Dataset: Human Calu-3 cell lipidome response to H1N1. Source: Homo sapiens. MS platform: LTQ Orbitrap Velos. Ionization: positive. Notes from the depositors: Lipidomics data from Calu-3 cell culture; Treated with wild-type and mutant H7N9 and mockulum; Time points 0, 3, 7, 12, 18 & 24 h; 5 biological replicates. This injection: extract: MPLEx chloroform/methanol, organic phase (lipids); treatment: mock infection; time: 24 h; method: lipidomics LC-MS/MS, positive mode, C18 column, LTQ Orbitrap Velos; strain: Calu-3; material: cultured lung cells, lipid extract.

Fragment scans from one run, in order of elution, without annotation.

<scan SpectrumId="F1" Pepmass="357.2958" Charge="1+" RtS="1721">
<mass>340.7303 339.2034 315.2235 298.1999 297.0375 291.3260 285.1631 283.1701 265.1806 245.0628 227.1506 133.0449 115.0618</mass>
<intensity>7 54 6 6 14 8 4 12 9 100 23 16 34</intensity>
</scan>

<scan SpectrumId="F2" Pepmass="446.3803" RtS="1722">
<mass>430.1928 429.3136 428.3731 411.2417 404.3080 401.6595 388.0685 387.2896 386.2900 383.2177 372.3835 342.0736 312.2069 311.2235</mass>
<intensity>67 92 100 7 9 9 8 13 30 22 8 10 9 14</intensity>
</scan>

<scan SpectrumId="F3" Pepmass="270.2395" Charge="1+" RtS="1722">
<mass>270.2386 239.9157 229.9204 211.9095 181.0309 179.0327 158.1517</mass>
<intensity>13 26 100 8 5 5 5</intensity>
</scan>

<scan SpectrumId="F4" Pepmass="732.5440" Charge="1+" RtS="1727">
<mass>715.3752 714.5543 647.0225 591.8649 547.2068 184.0340</mass>
<intensity>8 12 4 6 5 100</intensity>
</scan>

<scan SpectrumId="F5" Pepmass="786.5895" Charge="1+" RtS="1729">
<mass>769.5487 768.7173 743.5114 727.4596 726.3403 601.4470 568.4398 504.5450 503.1188 183.9720</mass>
<intensity>12 10 4 5 8 4 6 4 7 100</intensity>
</scan>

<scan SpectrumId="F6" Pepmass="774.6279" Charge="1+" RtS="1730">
<mass>756.6613 731.6248 715.6152 589.6370 183.9716</mass>
<intensity>13 5 9 5 100</intensity>
</scan>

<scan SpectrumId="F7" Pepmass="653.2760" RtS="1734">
<mass>653.2721 597.2114 541.1497 447.1630 409.0580 369.1778 329.0927</mass>
<intensity>70 100 39 6 7 23 11</intensity>
</scan>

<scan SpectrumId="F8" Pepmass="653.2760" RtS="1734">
<mass>597.1906 541.1668 447.1257 369.1234</mass>
<intensity>100 10 7 27</intensity>
</scan>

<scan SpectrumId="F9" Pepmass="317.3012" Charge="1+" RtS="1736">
<mass>299.2816 288.1510 271.2543 257.2483 93.0039</mass>
<intensity>100 5 5 5 85</intensity>
</scan>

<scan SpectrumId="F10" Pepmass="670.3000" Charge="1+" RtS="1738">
<mass>653.3759 652.7357 614.2815 612.2547 571.6244</mass>
<intensity>100 19 19 4 4</intensity>
</scan>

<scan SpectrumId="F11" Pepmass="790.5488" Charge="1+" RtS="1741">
<mass>790.5408 773.6471 772.6123 732.3690 731.5973 718.4930 667.4279 605.5776 591.4323</mass>
<intensity>18 5 14 5 17 6 5 100 6</intensity>
</scan>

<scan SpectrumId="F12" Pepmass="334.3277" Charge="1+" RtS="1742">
<mass>317.2770 316.2559 299.3017 298.1470 278.1785 274.0872 256.2027 252.2632 250.1646 240.2217 238.1471 236.2668 196.1607 184.1487</mass>
<intensity>100 30 30 7 6 12 6 6 8 6 9 7 7 6</intensity>
</scan>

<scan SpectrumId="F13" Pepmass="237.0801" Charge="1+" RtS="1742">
<mass>237.0804 195.0333 134.9768 116.9665</mass>
<intensity>7 100 11 81</intensity>
</scan>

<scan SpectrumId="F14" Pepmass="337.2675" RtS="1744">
<mass>320.0356 319.2816 301.2367 295.9725 295.2020 291.2206 278.9788 277.1873 275.3406 267.2994 203.1623 155.0067</mass>
<intensity>7 100 11 9 6 5 26 15 4 5 7 7</intensity>
</scan>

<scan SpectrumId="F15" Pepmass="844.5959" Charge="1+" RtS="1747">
<mass>827.2911 826.5763 812.6476 809.0747 786.5337 785.5853 759.1141 757.5013 746.8578 659.7125 562.2749 532.1417 508.5150</mass>
<intensity>5 46 7 7 5 7 7 14 6 100 5 5 4</intensity>
</scan>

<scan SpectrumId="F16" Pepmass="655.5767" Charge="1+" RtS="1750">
<mass>639.4522 638.4222 613.3267 600.3123 599.3657 598.4003 597.2142 571.5706 544.2802 536.4584 533.3461 371.2724 370.2301 340.1041</mass>
<intensity>49 32 11 100 17 8 8 7 14 8 6 12 11 6</intensity>
</scan>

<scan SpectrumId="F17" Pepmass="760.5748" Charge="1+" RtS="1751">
<mass>760.5697 743.4662 742.4832 697.4299 675.3838 631.3948 630.4739 575.5184 525.2268 524.3495 505.1606 280.9800 184.0394</mass>
<intensity>7 5 13 4 7 9 5 10 10 10 8 6 100</intensity>
</scan>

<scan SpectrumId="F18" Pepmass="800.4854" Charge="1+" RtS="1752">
<mass>787.0730 783.5369 782.4883 767.0397 757.4547 741.7859 727.8588 715.4641 713.4525 648.4586 615.6370 591.6974 544.4096 184.0999</mass>
<intensity>26 48 42 21 34 36 26 100 23 22 42 23 48 71</intensity>
</scan>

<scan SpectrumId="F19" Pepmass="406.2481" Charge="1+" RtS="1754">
<mass>397.8141 391.2682 390.3605 389.2310 388.2869 387.3581 371.2628 370.1222 364.3121 348.1702 346.1833 342.7031 266.2642 195.0832</mass>
<intensity>12 62 54 72 100 30 15 17 22 24 25 11 18 14</intensity>
</scan>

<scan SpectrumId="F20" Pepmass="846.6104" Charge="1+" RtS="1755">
<mass>829.8663 828.6083 787.8102 761.4260 709.9459 661.6879 564.3610</mass>
<intensity>4 27 5 5 5 100 10</intensity>
</scan>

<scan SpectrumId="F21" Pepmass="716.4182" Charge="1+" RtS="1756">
<mass>511.0851 401.2018 207.1349 191.1401 184.0706 151.0732 149.0941 135.0785</mass>
<intensity>5 5 16 51 100 22 5 5</intensity>
</scan>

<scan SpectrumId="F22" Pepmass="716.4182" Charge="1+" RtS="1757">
<mass>699.4380 698.6069 697.8678 660.3800 656.5291 604.3216 548.1265 508.3993 503.2526 410.0756 285.0730 207.1241 191.0874 183.9923</mass>
<intensity>31 5 8 36 6 18 53 10 7 100 6 55 7 6</intensity>
</scan>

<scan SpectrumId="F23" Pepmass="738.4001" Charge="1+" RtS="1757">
<mass>738.3989 548.2646 530.2552 213.1218 191.1401 184.0709</mass>
<intensity>100 23 1 15 2 1</intensity>
</scan>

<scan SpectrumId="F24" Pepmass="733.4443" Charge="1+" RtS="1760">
<mass>717.2983 715.9430 699.3928 691.4363 675.5072 674.5273 660.5826 648.9961 605.4022 549.3600 183.9355</mass>
<intensity>100 7 28 4 6 6 6 6 6 5 56</intensity>
</scan>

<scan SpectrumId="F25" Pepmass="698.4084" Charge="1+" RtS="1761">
<mass>681.4990 680.4738 642.3727 641.7407 586.3770 508.2988 452.2090</mass>
<intensity>5 9 100 7 7 35 17</intensity>
</scan>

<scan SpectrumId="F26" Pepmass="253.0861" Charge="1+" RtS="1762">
<mass>239.9156 235.1647 229.9204 211.0259 195.0332 193.0001 168.9817 150.9534 132.9612 126.9352 123.1152 116.9665 109.0998 108.9251</mass>
<intensity>23 9 96 9 49 15 100 16 19 11 10 54 14 76</intensity>
</scan>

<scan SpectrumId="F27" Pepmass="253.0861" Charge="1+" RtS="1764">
<mass>235.1510 217.1762 210.9639 207.2260 195.0301 192.9752 59.0606</mass>
<intensity>56 14 42 9 100 37 21</intensity>
</scan>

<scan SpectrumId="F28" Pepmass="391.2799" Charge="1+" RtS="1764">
<mass>298.3334 297.3302 167.0315 149.0213</mass>
<intensity>7 5 8 100</intensity>
</scan>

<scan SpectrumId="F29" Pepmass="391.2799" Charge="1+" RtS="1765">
<mass>373.3225 279.1261 261.0880 251.0670 166.9744 148.9700 113.0833 71.0989</mass>
<intensity>7 100 24 6 18 85 33 7</intensity>
</scan>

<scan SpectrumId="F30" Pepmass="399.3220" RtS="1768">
<mass>381.3174 363.2648 355.3877 353.3400 315.1860 301.3189 299.1580 287.2436 273.2456 255.1678 245.1526 219.1811 205.1288 199.0227</mass>
<intensity>69 7 9 99 7 5 100 12 16 27 9 13 7 10</intensity>
</scan>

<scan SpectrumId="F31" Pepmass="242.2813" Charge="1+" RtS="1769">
<mass>225.1339 224.2193 210.1186 207.2296 201.1261 196.1121 190.1041 189.1855 183.0047 182.0905 140.1208 136.1279 131.1278 81.1013</mass>
<intensity>84 100 26 16 15 28 8 14 11 28 9 8 8 11</intensity>
</scan>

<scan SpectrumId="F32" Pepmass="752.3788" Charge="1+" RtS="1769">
<mass>752.3763 722.3312 720.3909 696.3174 563.2477 562.2439 532.1973 506.1823 213.1218 191.1404 184.0707 135.0787 102.1266</mass>
<intensity>25 100 5 4 13 53 38 10 26 11 11 6 12</intensity>
</scan>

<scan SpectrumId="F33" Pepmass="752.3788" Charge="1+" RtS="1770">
<mass>737.3292 735.3784 734.5081 724.3575 722.2994 720.3934 696.4067 693.4601 654.5845 653.4781 651.4105 563.2760 562.2617 392.2812</mass>
<intensity>39 7 8 4 100 14 10 4 5 5 5 6 31 10</intensity>
</scan>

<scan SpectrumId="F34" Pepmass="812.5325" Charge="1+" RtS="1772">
<mass>795.6323 794.5204 754.6272 753.5562 725.6105 714.6410 645.6407 627.6307 605.5651 594.2941 528.2545 454.1746 207.8896 184.0350</mass>
<intensity>8 7 11 21 100 56 7 50 66 7 7 9 67 12</intensity>
</scan>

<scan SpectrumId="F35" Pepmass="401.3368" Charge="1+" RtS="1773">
<mass>384.3292 366.3183 361.9574 311.2900 283.2592 176.1128 175.1091 95.0843</mass>
<intensity>100 7 6 15 16 4 5 5</intensity>
</scan>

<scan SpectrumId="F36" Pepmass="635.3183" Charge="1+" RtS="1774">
<mass>635.3159 579.2556 523.1937 467.1318 361.0919 335.1727 279.1107 271.2021 241.1919 223.0487 219.1713 215.1401 163.1096 159.0783</mass>
<intensity>16 55 100 54 23 19 27 33 15 11 71 16 37 6</intensity>
</scan>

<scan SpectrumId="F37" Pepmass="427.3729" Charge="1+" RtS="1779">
<mass>269.2066 147.0635 129.0529 111.0427 101.0585</mass>
<intensity>6 5 72 100 50</intensity>
</scan>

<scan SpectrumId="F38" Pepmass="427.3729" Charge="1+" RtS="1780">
<mass>427.3785 410.2211 409.2286 287.1561 269.1218 128.9415 110.9847</mass>
<intensity>6 4 6 23 100 15 4</intensity>
</scan>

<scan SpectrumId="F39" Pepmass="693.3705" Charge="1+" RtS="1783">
<mass>685.2551 676.4245 675.5709 674.7661 661.5212 635.5145 634.6671 633.4185 630.5093 608.0563 578.6289 291.2959 185.0063 184.0998</mass>
<intensity>14 13 23 8 11 10 15 100 11 9 9 11 15 64</intensity>
</scan>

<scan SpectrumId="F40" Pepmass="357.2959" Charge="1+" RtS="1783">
<mass>326.8486 317.8579 316.8539 287.0031 279.9518 267.9642 227.9220 115.0375</mass>
<intensity>21 4 100 11 4 35 14 42</intensity>
</scan>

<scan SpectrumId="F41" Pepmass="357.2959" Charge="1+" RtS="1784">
<mass>340.2405 339.1699 265.2331 245.1086 227.1224 133.0417 115.0192 113.1323</mass>
<intensity>9 23 6 100 12 19 31 10</intensity>
</scan>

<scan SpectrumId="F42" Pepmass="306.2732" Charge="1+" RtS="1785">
<mass>289.2018 288.2595 278.7898 264.9960 264.0677 262.0341 260.1306 250.1826 248.0347 245.0087 229.1588 221.1957 215.2397 163.0448</mass>
<intensity>50 100 33 26 32 20 13 21 28 21 13 11 30 16</intensity>
</scan>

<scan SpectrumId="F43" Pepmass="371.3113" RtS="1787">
<mass>355.0819 354.2177 353.2209 329.0158 295.0645 259.1629 241.1169 195.0139 147.0006 128.9912 111.0659</mass>
<intensity>92 6 24 28 5 100 34 7 26 21 4</intensity>
</scan>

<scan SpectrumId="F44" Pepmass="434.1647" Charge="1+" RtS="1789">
<mass>237.0759 210.9470 208.9504 163.0583 98.9830</mass>
<intensity>65 14 7 10 100</intensity>
</scan>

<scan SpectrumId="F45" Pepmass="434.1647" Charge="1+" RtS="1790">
<mass>425.3431 417.1522 416.1083 385.0931 324.9648 323.9303 322.8706 321.9496 320.9031 237.0779 208.8757</mass>
<intensity>4 42 20 100 6 14 27 28 13 35 4</intensity>
</scan>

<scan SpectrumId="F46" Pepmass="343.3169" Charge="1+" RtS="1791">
<mass>325.2980 269.1774 251.2075 243.0825 240.2282 231.1247 181.1955 167.1270 153.0208 139.0771 125.1507 111.0459 97.0913 93.0809</mass>
<intensity>87 74 54 28 20 100 49 32 21 36 48 72 60 27</intensity>
</scan>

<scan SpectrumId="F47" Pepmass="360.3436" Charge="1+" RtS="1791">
<mass>330.8453 320.8499 319.8555 318.8521 302.8411 271.9603 269.9624 268.2959 267.9337 240.2656 231.9184 229.9213 119.0840 91.0531</mass>
<intensity>23 100 12 6 6 12 24 58 4 17 7 8 65 29</intensity>
</scan>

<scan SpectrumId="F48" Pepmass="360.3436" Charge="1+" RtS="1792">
<mass>343.2580 342.2958 300.0520 240.2908</mass>
<intensity>100 22 5 6</intensity>
</scan>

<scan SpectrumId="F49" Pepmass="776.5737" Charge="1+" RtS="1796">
<mass>767.9496 759.5916 758.6339 733.6584 719.2771 718.2985 716.1904 703.7023 689.5385 687.6274 591.6344 587.7239 479.2930 184.1133</mass>
<intensity>20 31 28 27 10 9 45 10 13 11 100 12 11 38</intensity>
</scan>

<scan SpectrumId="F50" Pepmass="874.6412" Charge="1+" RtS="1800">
<mass>857.5881 856.7156 814.3798 789.3173 787.5248 754.9171 749.1902 689.6277 590.3014</mass>
<intensity>12 12 11 4 24 4 4 100 6</intensity>
</scan>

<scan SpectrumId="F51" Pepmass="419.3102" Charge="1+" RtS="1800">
<mass>411.4296 346.7802 341.8861 280.0181 249.8982 227.0307 193.0907 149.0213 135.1120 117.0684 93.0860</mass>
<intensity>6 6 6 6 8 6 5 100 6 66 6</intensity>
</scan>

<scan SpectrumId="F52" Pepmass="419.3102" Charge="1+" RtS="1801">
<mass>419.3124 402.2327 401.3194 383.4167 374.8961 359.3364 335.0155 297.1581 293.1158 275.0641 221.0346 148.9561 127.0665</mass>
<intensity>14 16 35 6 4 4 4 20 49 100 7 11 57</intensity>
</scan>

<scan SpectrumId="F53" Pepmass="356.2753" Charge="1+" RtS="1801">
<mass>326.8492 316.8541 298.8419 287.0040 286.0063 285.0059 267.9640 227.9223</mass>
<intensity>20 100 6 10 19 10 36 10</intensity>
</scan>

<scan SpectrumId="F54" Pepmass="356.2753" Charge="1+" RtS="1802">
<mass>339.2392 338.1914 325.2975 312.1312 310.0898 298.1966 296.2714 286.2106 268.0607 266.1600 265.1429 249.2432 191.0584 177.1924</mass>
<intensity>75 98 12 38 21 16 14 12 19 55 71 100 22 14</intensity>
</scan>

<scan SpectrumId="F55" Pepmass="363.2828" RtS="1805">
<mass>346.3406 345.2445 327.2095 303.0293 265.1348 247.0477 148.9648 99.0754</mass>
<intensity>6 23 6 5 21 100 13 22</intensity>
</scan>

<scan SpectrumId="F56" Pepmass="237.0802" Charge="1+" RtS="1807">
<mass>195.0335 134.9769 116.9666</mass>
<intensity>85 11 100</intensity>
</scan>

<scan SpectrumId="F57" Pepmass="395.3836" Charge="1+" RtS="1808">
<mass>193.1923 191.1768 179.1767 165.1615 151.1460 149.1305 137.1306 127.1101 125.1308 123.1153 111.1154 109.0998 97.1001 95.0844</mass>
<intensity>11 20 9 18 54 22 46 17 21 67 56 100 47 43</intensity>
</scan>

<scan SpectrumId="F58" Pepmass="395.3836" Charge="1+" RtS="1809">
<mass>377.3108 359.3228 335.2971 235.2013 193.1146 191.1711 179.1030 165.1024 151.0736 139.0895 137.0434 125.1180 123.0193 109.0257</mass>
<intensity>100 87 29 27 67 40 39 44 71 26 50 34 49 72</intensity>
</scan>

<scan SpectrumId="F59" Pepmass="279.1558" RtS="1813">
<mass>264.7090 261.0839 243.1848 237.0631 223.0252 219.0900 204.9895 203.8572 166.9553 154.0281 149.0283</mass>
<intensity>6 45 20 6 6 9 100 5 17 6 24</intensity>
</scan>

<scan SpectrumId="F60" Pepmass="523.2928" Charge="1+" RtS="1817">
<mass>505.2575 401.1806 325.1742 309.1773 221.1344 193.1179 117.0255</mass>
<intensity>7 100 44 9 10 8 11</intensity>
</scan>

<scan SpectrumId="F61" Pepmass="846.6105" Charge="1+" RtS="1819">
<mass>829.6302 828.7216 811.7272 802.4954 792.6206 786.5947 759.5906 661.7043 639.5750 564.3074</mass>
<intensity>5 17 4 6 5 7 13 100 6 6</intensity>
</scan>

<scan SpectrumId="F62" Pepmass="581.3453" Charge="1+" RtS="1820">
<mass>525.1724 509.2708 469.1098 393.0810 337.0193 295.1073 239.0438 184.0706 147.1147 128.9517</mass>
<intensity>100 4 26 54 46 4 9 25 8 4</intensity>
</scan>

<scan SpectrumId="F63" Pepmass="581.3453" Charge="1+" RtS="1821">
<mass>572.5859 564.2639 563.1901 538.0902 526.1755 525.1870 523.3566 521.4209 520.4800 507.1591 496.1583 480.8394 469.1075 184.1116</mass>
<intensity>8 9 30 7 19 100 7 17 5 5 8 4 5 5</intensity>
</scan>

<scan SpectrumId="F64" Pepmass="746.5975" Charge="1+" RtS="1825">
<mass>729.5292 728.6202 605.6118 547.4047 183.9657</mass>
<intensity>22 14 35 5 100</intensity>
</scan>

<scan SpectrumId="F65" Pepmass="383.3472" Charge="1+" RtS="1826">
<mass>366.2761 365.3304 341.3089 327.2093 323.2444 239.2603 127.1650 109.0685</mass>
<intensity>7 100 6 10 4 6 66 91</intensity>
</scan>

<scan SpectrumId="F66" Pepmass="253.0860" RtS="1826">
<mass>239.9157 235.1996 235.1647 229.9205 211.0275 195.0336 193.0000 168.9817 150.9536 132.9612 126.9355 116.9666 109.0997 108.9252</mass>
<intensity>15 7 8 62 11 29 13 100 11 18 13 33 8 47</intensity>
</scan>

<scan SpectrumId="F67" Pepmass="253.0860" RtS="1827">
<mass>236.1075 235.1314 217.1987 210.9511 207.2383 197.1201 194.9809 192.9497 179.1488 169.0245 165.1196 151.1146 123.0751 59.0191</mass>
<intensity>5 91 21 86 14 10 100 44 7 7 5 7 7 24</intensity>
</scan>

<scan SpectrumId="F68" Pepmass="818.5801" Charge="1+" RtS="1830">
<mass>800.7506 785.1388 782.6669 775.2101 759.8037 758.8027 737.0564 733.7393 731.7087 720.8202 698.6257 633.7303 520.4154 184.1599</mass>
<intensity>51 8 11 8 23 11 6 14 25 6 8 100 9 8</intensity>
</scan>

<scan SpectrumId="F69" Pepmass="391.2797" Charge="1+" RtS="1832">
<mass>373.2398 279.0744 261.1714 166.9852 148.9132 113.0455</mass>
<intensity>4 100 21 14 81 32</intensity>
</scan>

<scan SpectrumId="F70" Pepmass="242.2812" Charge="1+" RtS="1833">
<mass>225.2183 224.1681 213.9749 206.0602 200.7619 200.0198 197.1295 196.1414 187.1063 182.9441 182.0569 167.1924 122.1304 87.9615</mass>
<intensity>74 100 7 39 8 7 15 13 7 6 30 9 6 8</intensity>
</scan>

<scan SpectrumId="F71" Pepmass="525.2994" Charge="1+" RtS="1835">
<mass>469.1112 413.0486 355.9238 337.0195 331.9244 239.0434 184.0708 141.0681 119.0751 118.0718 117.0684 104.1058 92.0567 91.0532</mass>
<intensity>34 7 6 11 5 16 11 6 9 63 100 11 7 19</intensity>
</scan>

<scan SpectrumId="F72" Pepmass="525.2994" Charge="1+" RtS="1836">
<mass>508.4081 507.2972 469.1723 403.1882 402.1827 401.2160 327.2306 326.1566 325.1801 310.2070 222.0672 194.0223 193.0717 117.0564</mass>
<intensity>6 10 11 100 53 11 23 35 15 6 8 10 7 9</intensity>
</scan>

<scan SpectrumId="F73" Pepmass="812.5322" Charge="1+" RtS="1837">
<mass>795.6306 794.5236 756.4301 753.5608 752.7587 725.5692 714.6046 684.2003 646.5245 645.6332 627.5344 605.6722 454.2337 207.8974</mass>
<intensity>7 17 6 18 8 100 44 6 6 9 91 85 16 93</intensity>
</scan>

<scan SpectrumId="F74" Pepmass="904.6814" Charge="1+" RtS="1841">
<mass>184.0710 177.1097 133.0842 131.0691 117.0893 111.1150 97.1001</mass>
<intensity>16 24 100 5 19 5 10</intensity>
</scan>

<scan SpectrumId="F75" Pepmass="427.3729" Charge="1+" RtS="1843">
<mass>147.0630 129.0529 111.0427 101.0585</mass>
<intensity>4 59 100 55</intensity>
</scan>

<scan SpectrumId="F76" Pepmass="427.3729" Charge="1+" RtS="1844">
<mass>409.2697 287.2063 269.1456 128.9742 111.0466</mass>
<intensity>7 28 100 11 4</intensity>
</scan>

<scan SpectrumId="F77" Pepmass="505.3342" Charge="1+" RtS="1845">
<mass>497.0575 489.1486 488.3033 487.5771 477.2220 470.5050 464.3091 462.1642 459.4093 447.3871 445.2546 431.3401 420.4626 385.3289</mass>
<intensity>78 12 64 100 15 13 12 16 16 33 40 11 14 13</intensity>
</scan>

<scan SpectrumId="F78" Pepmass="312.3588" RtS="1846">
<mass>295.2489 294.2291 277.2943 276.0780 270.1986 255.1750 254.0632 253.1630 183.0330</mass>
<intensity>100 36 39 7 5 4 5 12 5</intensity>
</scan>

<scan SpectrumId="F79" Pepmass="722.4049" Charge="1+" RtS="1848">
<mass>722.4040 532.2704 213.1219 191.1403 184.0708</mass>
<intensity>100 50 19 2 8</intensity>
</scan>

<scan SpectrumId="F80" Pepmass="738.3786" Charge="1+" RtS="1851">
<mass>720.7631 695.3926 694.3728 682.4149 677.6262 548.3688 532.3904</mass>
<intensity>9 100 43 6 5 75 5</intensity>
</scan>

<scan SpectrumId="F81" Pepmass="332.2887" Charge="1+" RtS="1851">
<mass>332.2894 290.2441 267.9337 248.1974 240.2650 212.2351 119.0840 91.0530</mass>
<intensity>100 33 1 7 7 2 7 3</intensity>
</scan>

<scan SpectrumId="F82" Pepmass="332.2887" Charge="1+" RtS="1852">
<mass>315.1850 314.1866 303.1955 296.3174 290.1783 287.1732 272.1442 271.2525 254.9829 246.8574 240.2740 212.2039 177.1203 123.0275</mass>
<intensity>14 36 10 11 100 6 5 6 5 7 6 5 8 5</intensity>
</scan>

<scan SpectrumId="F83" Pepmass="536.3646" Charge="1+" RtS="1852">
<mass>415.0306 395.3463 364.3521 359.0234 344.9720 326.9610 299.0576 281.0472 225.0396 223.0605 221.0810 167.0530 149.0428 104.1057</mass>
<intensity>18 70 10 16 37 12 100 88 9 11 15 14 79 12</intensity>
</scan>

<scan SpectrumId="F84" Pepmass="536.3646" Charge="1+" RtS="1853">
<mass>520.1201 519.2115 518.3993 503.1931 475.3086 395.3837 281.0158</mass>
<intensity>5 46 100 13 5 32 13</intensity>
</scan>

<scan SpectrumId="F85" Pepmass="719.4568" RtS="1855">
<mass>193.1467 192.1437 191.1402 185.0741 184.0707 135.0785</mass>
<intensity>6 32 46 9 100 6</intensity>
</scan>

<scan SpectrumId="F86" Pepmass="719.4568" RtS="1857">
<mass>702.4376 701.7068 646.4559 645.5867 533.4075 184.0602</mass>
<intensity>100 15 27 8 5 9</intensity>
</scan>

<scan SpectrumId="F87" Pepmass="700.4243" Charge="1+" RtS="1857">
<mass>700.4241 580.3327 483.2557 482.2552 348.9096 337.2707 277.7116 264.0920 219.1702 191.1397 186.7900 184.0708 142.1060 104.1063</mass>
<intensity>100 4 10 49 4 5 4 29 5 6 3 23 4 4</intensity>
</scan>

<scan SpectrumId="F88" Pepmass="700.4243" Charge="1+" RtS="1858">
<mass>684.1000 683.3128 682.3745 667.7480 655.6810 644.3201 641.4290 640.2119 588.3646 532.0588 482.3510 410.2974 264.0642 191.1345</mass>
<intensity>10 22 33 9 8 100 8 11 16 12 48 25 9 24</intensity>
</scan>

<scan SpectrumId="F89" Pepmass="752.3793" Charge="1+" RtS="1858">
<mass>752.3771 709.3588 695.3077 694.3359 562.2440 546.2491 530.2548 245.1113 213.1218 184.0707</mass>
<intensity>100 3 3 2 44 3 11 3 4 2</intensity>
</scan>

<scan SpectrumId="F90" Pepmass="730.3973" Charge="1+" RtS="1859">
<mass>730.3965 687.2783 524.2681 496.2737 367.3157 339.2845 207.1348 205.1195 191.1402 185.1517 184.0707 177.1249 151.0732 135.0786</mass>
<intensity>5 7 5 8 6 15 30 47 69 5 100 16 11 12</intensity>
</scan>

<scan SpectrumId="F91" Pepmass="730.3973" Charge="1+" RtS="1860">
<mass>712.5726 711.4620 702.5083 674.3044 670.5748 646.2207 645.0184 609.5440 540.2964 524.3326 511.3845 496.3935 405.7714 184.0309</mass>
<intensity>31 18 100 91 43 20 28 17 18 54 20 69 18 29</intensity>
</scan>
